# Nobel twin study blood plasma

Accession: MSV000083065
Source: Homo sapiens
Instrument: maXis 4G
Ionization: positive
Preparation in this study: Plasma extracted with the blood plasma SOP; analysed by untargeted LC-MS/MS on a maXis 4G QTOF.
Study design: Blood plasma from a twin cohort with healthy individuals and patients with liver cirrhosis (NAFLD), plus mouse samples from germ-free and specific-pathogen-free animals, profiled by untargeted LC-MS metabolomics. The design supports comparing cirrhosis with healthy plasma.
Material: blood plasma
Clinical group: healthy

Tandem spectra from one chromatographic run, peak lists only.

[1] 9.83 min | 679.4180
mz,intensity
113.099,1
149.059,1
165.118,1
184.074,4
187.152,1
199.167,1
203.145,1
219.173,2
241.022,1
323.186,2
324.191,1
325.199,1
401.222,1
409.265,1
435.343,1
529.324,1
585.354,1
603.882,1
676.457,1
677.404,12
677.564,1
679.418,100

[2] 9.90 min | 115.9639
mz,intensity
92.948,5
115.963,100

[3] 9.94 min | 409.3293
mz,intensity
86.098,10
109.098,7
139.110,7
163.015,7
170.975,13
184.069,18
185.014,9
206.918,8
221.115,11
243.177,8
249.143,8
272.218,10
275.999,7
314.808,10
325.301,9
351.213,9
351.294,9
355.218,7
369.201,7
373.315,17
389.374,11
409.327,100

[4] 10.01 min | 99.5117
mz,intensity
76.933,13
78.998,42
88.004,100
97.009,28
98.009,45

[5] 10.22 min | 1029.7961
mz,intensity
184.074,5
489.358,4
491.372,12
492.369,4
561.414,100
562.417,30
563.417,5

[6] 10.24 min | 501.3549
mz,intensity
140.071,15
167.088,13
175.146,18
178.114,13
184.072,13
185.008,19
209.133,12
219.064,22
263.238,18
281.100,14
281.249,28
299.107,15
343.266,13
429.307,12
457.338,13
458.356,20
463.395,17
481.407,16
483.351,51
484.351,16
499.368,22
501.353,100

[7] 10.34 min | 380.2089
mz,intensity
130.999,14
140.986,15
154.963,10
156.978,13
170.997,10
174.989,12
181.053,14
184.074,16
185.009,23
187.004,15
189.009,12
195.071,12
198.999,10
203.021,11
223.098,10
224.108,10
257.075,10
339.185,58
341.179,13
357.195,100
358.200,13
359.191,41

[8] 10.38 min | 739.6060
mz,intensity
184.073,18
381.298,100
382.301,23

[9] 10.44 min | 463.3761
mz,intensity
81.070,4
95.086,3
137.129,4
145.098,4
154.124,4
176.996,3
184.988,4
189.010,4
215.188,3
219.186,4
255.208,4
263.110,4
333.085,5
359.208,4
405.186,4
412.199,4
444.349,5
445.369,6
461.311,6
461.359,21
461.391,8
463.377,100

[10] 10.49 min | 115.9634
mz,intensity
92.947,11
115.963,100

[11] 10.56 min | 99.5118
mz,intensity
79.000,26
83.016,8
87.884,3
88.003,98
89.001,12
93.001,11
97.009,100
98.008,18

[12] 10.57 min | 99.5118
mz,intensity
78.999,18
83.049,11
88.004,83
97.009,100
98.006,41

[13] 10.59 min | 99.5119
mz,intensity
78.997,9
82.944,7
86.019,5
88.005,41
89.948,5
97.009,100

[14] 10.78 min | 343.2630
mz,intensity
91.054,7
93.072,8
95.085,7
105.070,7
109.103,12
117.070,7
131.088,6
133.103,13
135.081,7
143.086,6
159.114,8
161.135,11
167.082,6
169.100,12
169.122,7
171.117,6
175.146,8
184.074,14
193.118,6
201.162,8
311.241,15
343.263,100

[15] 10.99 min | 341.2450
mz,intensity
95.087,8
96.957,8
127.149,11
152.995,9
158.999,8
176.149,6
182.058,10
183.045,11
184.074,11
189.004,6
198.990,10
219.104,10
227.007,11
228.065,7
236.238,7
265.093,7
309.059,6
309.101,9
336.160,8
339.139,15
339.211,7
341.247,100

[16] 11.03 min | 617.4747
mz,intensity
335.218,6
337.234,6
338.232,2
339.251,7
599.461,2
614.445,3
615.399,3
615.458,54
617.476,100

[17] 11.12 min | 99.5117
mz,intensity
79.000,48
79.993,13
82.068,14
83.995,12
88.004,85
88.055,12
97.009,100
98.003,5

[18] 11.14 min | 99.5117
mz,intensity
78.999,20
79.996,12
88.005,65
89.000,23
92.002,9
93.004,9
97.009,100
98.006,11

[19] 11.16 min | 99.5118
mz,intensity
79.001,28
79.996,3
88.002,40
89.001,9
97.009,100
98.008,11

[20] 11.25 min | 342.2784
mz,intensity
86.095,6
104.109,3
124.999,9
184.073,100
185.077,7
221.031,3
223.163,5
247.874,3
256.262,8
262.253,40
263.252,6
266.174,3
285.284,3
342.280,12

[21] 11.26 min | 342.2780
mz,intensity
82.067,4
86.097,8
95.087,3
98.985,3
109.099,4
123.103,3
124.998,5
184.074,100
185.074,6
236.238,6
256.264,4
262.250,54
263.259,10
342.280,17

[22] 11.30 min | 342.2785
mz,intensity
95.085,4
111.081,4
124.998,8
125.093,5
133.066,5
135.083,6
147.113,4
166.067,4
184.073,100
185.074,10
236.239,7
240.083,5
256.068,4
256.271,5
262.251,58
263.258,17
264.269,4
284.302,4
301.035,5
304.304,4
332.205,5
342.282,7

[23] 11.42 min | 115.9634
mz,intensity
92.949,4
115.963,100

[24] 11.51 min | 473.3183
mz,intensity
129.035,4
145.016,4
155.023,4
173.031,11
184.074,5
249.033,4
249.066,70
250.071,12
251.072,7
305.129,62
306.092,4
306.135,8
351.742,4
361.129,5
361.192,95
362.192,21
393.962,5
417.255,73
418.263,20
459.380,4
471.361,10
473.322,100

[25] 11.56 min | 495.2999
mz,intensity
81.068,7
86.097,6
139.034,5
143.105,6
163.146,8
179.179,5
184.076,12
199.169,16
217.176,5
226.083,5
243.158,6
246.228,5
301.182,5
412.381,6
423.000,5
436.160,5
453.327,5
480.509,5
492.422,6
493.226,7
493.318,19
495.298,100

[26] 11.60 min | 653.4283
mz,intensity
140.995,6
158.991,9
170.993,7
174.988,13
175.022,8
176.985,7
183.028,8
184.068,14
201.042,13
213.041,9
262.035,6
371.174,11
373.187,20
374.184,10
375.184,9
388.205,7
389.192,22
391.199,100
392.201,22
393.194,40
651.429,8
653.429,53

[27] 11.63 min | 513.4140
mz,intensity
129.090,2
187.013,2
221.098,2
223.101,2
228.220,2
283.022,2
283.260,3
350.235,2
355.147,3
355.283,2
379.282,2
411.243,2
441.060,2
451.302,2
455.423,2
456.439,2
468.336,2
473.348,2
479.320,2
494.344,2
511.393,2
513.414,100

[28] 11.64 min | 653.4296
mz,intensity
143.001,7
174.990,8
175.008,7
189.006,10
227.055,5
231.030,9
262.032,11
271.087,8
299.257,7
319.099,5
373.192,21
375.145,5
375.184,7
389.180,14
391.198,100
392.203,26
393.195,42
394.199,7
395.188,6
650.439,5
651.383,7
653.427,45

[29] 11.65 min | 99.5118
mz,intensity
78.998,56
79.996,28
83.996,23
84.945,29
88.001,57
97.009,100
98.006,31

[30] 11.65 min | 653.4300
mz,intensity
81.067,6
170.994,8
174.996,6
185.006,6
189.008,8
203.037,8
229.036,8
230.040,7
262.032,6
281.247,12
284.092,6
371.174,13
373.186,21
375.182,6
375.205,7
389.185,22
391.199,100
392.209,11
393.193,51
394.191,10
651.425,7
653.433,51

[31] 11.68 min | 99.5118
mz,intensity
79.000,17
84.944,10
88.003,100
89.005,15
97.009,71
98.004,12

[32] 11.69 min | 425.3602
mz,intensity
102.090,2
111.115,3
124.997,5
137.132,3
141.121,2
148.001,2
166.935,3
177.165,2
184.072,3
199.026,3
215.043,2
223.041,2
269.079,2
285.859,2
339.163,10
364.173,3
382.080,2
405.047,3
412.866,2
423.196,3
423.247,3
425.360,100

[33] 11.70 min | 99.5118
mz,intensity
78.998,59
79.993,15
88.003,40
90.002,13
93.997,14
97.009,100
97.998,3

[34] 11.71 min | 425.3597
mz,intensity
86.094,10
96.091,7
104.106,6
163.017,12
184.069,11
199.039,7
222.075,7
223.093,7
241.027,6
255.076,6
258.050,7
274.987,6
286.009,6
337.160,9
339.160,17
340.186,6
365.389,6
391.684,7
404.756,8
406.379,8
418.754,10
425.361,100

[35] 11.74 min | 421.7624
mz,intensity
86.095,56
170.992,51
174.989,35
183.047,22
184.073,58
186.981,27
189.003,38
203.020,38
209.086,35
225.046,41
227.031,24
239.056,36
251.030,23
260.000,22
335.161,33
337.163,100
338.163,22
338.185,27
339.179,62
340.168,31
419.386,24
421.763,31

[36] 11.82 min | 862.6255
mz,intensity
129.073,6
146.982,8
184.074,59
185.076,9
262.050,8
264.268,100
265.272,6
265.989,7
269.004,7
282.279,12
520.508,55
521.505,9
538.524,7
599.511,6
603.520,13
682.569,9
827.645,6
844.620,13
845.617,8
846.629,6
859.613,9
862.631,6

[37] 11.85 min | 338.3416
mz,intensity
86.060,9
114.064,6
142.128,8
143.126,5
156.136,10
167.082,5
184.073,6
184.984,7
211.090,6
228.119,5
234.050,5
236.877,5
239.061,4
250.251,6
256.258,7
262.168,5
277.079,7
296.331,8
302.292,5
303.283,8
335.164,5
338.342,100

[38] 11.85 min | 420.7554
mz,intensity
86.097,67
125.001,31
163.014,27
167.001,25
174.989,15
184.072,70
184.986,25
185.010,36
189.007,16
191.000,20
195.069,15
197.018,16
198.930,21
203.012,15
217.007,17
229.034,17
286.228,20
337.165,100
338.177,17
339.164,40
344.680,16
363.186,23

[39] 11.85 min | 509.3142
mz,intensity
85.026,3
97.102,5
107.083,3
132.089,2
154.125,3
161.093,4
162.099,3
170.099,3
181.121,3
189.165,2
203.019,2
209.988,3
369.225,3
422.245,2
453.383,3
453.416,4
481.807,4
491.456,5
506.415,2
507.285,3
507.403,3
509.314,100

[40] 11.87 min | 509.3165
mz,intensity
85.028,3
104.105,3
109.099,3
166.091,3
195.099,2
236.130,2
281.248,3
297.266,3
311.306,2
317.875,3
337.170,3
342.661,3
391.364,3
447.445,2
452.260,2
453.374,2
468.703,3
471.340,2
489.485,4
506.371,3
507.474,3
509.317,100

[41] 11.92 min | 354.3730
mz,intensity
85.102,1
95.083,1
102.093,1
125.000,1
128.098,1
152.144,1
166.875,1
167.037,1
184.072,1
197.051,1
242.299,1
264.255,1
280.133,1
284.295,12
285.300,3
312.327,1
325.058,1
338.352,1
352.112,1
352.146,2
352.352,1
354.374,100

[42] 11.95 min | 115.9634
mz,intensity
92.945,6
115.964,100

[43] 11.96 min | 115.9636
mz,intensity
115.073,12
115.939,10
115.964,100
116.069,51
116.110,10

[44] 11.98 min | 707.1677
mz,intensity
167.054,11
184.039,3
184.073,76
185.072,14
225.045,4
226.043,3
268.993,5
283.047,6
285.005,3
299.079,8
356.071,6
358.063,3
359.035,3
361.028,7
371.099,7
372.098,6
373.100,11
431.084,3
447.114,6
703.590,12
704.589,10
707.168,100

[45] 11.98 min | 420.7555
mz,intensity
86.095,25
149.024,38
163.016,23
179.034,18
181.025,22
183.030,21
184.072,55
189.004,36
191.004,29
203.021,42
227.049,19
229.038,33
231.075,19
240.098,28
337.166,100
338.167,33
339.162,39
339.182,53
357.197,23
363.185,23
365.182,30
420.756,49

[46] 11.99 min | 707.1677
mz,intensity
125.000,7
168.056,3
184.073,67
185.077,6
207.029,4
286.013,3
287.011,3
299.056,5
300.057,4
343.019,5
355.073,7
356.075,3
361.037,3
371.109,6
372.099,4
373.102,10
431.085,4
447.116,3
703.574,8
704.577,8
705.589,4
707.168,100

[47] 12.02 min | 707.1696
mz,intensity
86.096,5
124.999,8
184.073,100
185.076,15
265.020,6
297.089,4
299.063,3
357.070,4
622.043,4
703.538,4
703.582,13
704.582,11
705.572,5
707.170,23

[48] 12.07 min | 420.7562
mz,intensity
86.096,45
97.098,25
124.999,31
149.020,33
163.014,45
171.033,33
183.016,34
184.072,78
185.012,26
189.006,38
203.014,29
207.076,25
219.032,27
223.101,34
225.022,26
227.043,27
227.058,28
337.165,100
339.159,67
365.179,34
419.250,31
420.759,73

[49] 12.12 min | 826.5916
mz,intensity
124.998,7
184.073,100
185.073,4
808.585,15
809.591,11
824.571,4

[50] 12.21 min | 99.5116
mz,intensity
78.997,21
84.948,38
88.002,100
93.003,30
97.008,26
98.000,28

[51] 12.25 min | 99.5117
mz,intensity
78.998,16
83.997,19
88.004,100
89.005,25
92.005,14
97.009,92

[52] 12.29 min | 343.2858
mz,intensity
82.066,7
102.093,6
133.072,5
145.872,4
179.071,6
184.072,100
186.069,5
195.101,5
227.127,4
235.898,5
239.238,7
250.251,6
252.127,5
264.227,9
264.269,59
265.269,17
267.746,6
299.110,5
313.231,5
332.731,6
335.118,8
343.289,5

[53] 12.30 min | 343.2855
mz,intensity
95.071,6
96.083,5
99.116,4
104.110,4
124.120,4
124.997,8
132.961,4
163.148,5
170.831,3
181.085,4
183.057,4
184.073,100
185.077,20
247.238,4
261.214,4
264.269,65
265.271,25
266.279,5
271.125,4
321.935,4
322.259,4
341.227,6

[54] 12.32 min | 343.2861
mz,intensity
83.082,4
86.095,3
98.985,4
110.098,3
123.038,4
124.995,6
184.075,100
185.004,3
236.233,11
239.117,3
239.239,3
256.267,3
264.201,6
264.270,60
265.271,12
283.170,3
341.157,4
341.218,4
343.285,5

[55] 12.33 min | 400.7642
mz,intensity
86.097,5
125.002,6
184.074,100
222.039,7
238.975,6
264.267,8
294.154,11
295.161,8
300.164,6
371.249,33
371.745,8
372.249,9
372.749,13
380.251,10
380.755,13
381.251,10
387.749,8
389.254,60
389.758,45
390.259,23
390.759,15
391.754,7

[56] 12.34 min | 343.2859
mz,intensity
86.095,4
125.001,5
184.072,100
185.072,7
236.238,4
239.238,9
256.261,5
264.269,61
265.270,17

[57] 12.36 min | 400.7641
mz,intensity
95.083,5
125.000,9
166.063,7
184.073,100
211.036,6
264.267,10
294.162,6
295.151,9
301.672,5
302.163,8
303.151,6
372.752,7
380.250,32
380.755,13
381.251,10
381.750,8
382.258,5
389.256,53
389.762,34
390.254,38
390.750,12
391.257,9

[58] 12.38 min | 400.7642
mz,intensity
86.095,12
125.002,8
154.999,7
166.061,10
184.073,100
185.077,11
220.026,8
264.266,9
272.983,10
337.170,10
371.245,36
371.745,10
373.227,6
380.254,28
380.751,12
381.247,19
382.257,6
389.255,51
389.757,26
390.257,30
390.753,16
391.260,9

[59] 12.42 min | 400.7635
mz,intensity
86.096,9
147.000,5
166.065,6
184.072,100
185.076,5
243.985,6
262.247,6
294.161,12
295.157,7
302.157,8
371.254,7
371.747,16
372.239,6
372.743,5
372.914,6
380.250,46
380.750,7
381.239,8
389.257,82
389.759,31
390.258,29
398.337,5

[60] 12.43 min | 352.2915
mz,intensity
86.096,5
124.999,9
184.073,100
185.076,4
236.237,5
264.268,50
265.271,10
343.289,11
343.788,4

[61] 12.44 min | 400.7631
mz,intensity
86.094,17
124.997,13
184.073,100
185.071,7
293.145,9
294.160,23
302.162,10
371.249,42
371.747,8
372.246,14
372.739,11
378.757,8
380.252,30
380.751,20
381.253,16
381.745,13
387.758,7
389.256,100
389.757,58
390.255,31
390.754,18
391.255,18

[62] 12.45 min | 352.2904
mz,intensity
124.999,6
184.073,100
185.075,5
236.237,5
264.268,53
265.273,7
343.285,11
343.785,5

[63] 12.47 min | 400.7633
mz,intensity
86.094,6
128.155,6
183.959,6
184.074,100
189.004,6
211.029,6
224.024,6
294.158,6
295.161,6
300.158,7
301.670,7
371.244,15
371.746,17
380.251,41
380.684,6
380.752,15
381.245,15
389.256,82
389.760,26
390.260,37
390.759,20
399.235,6
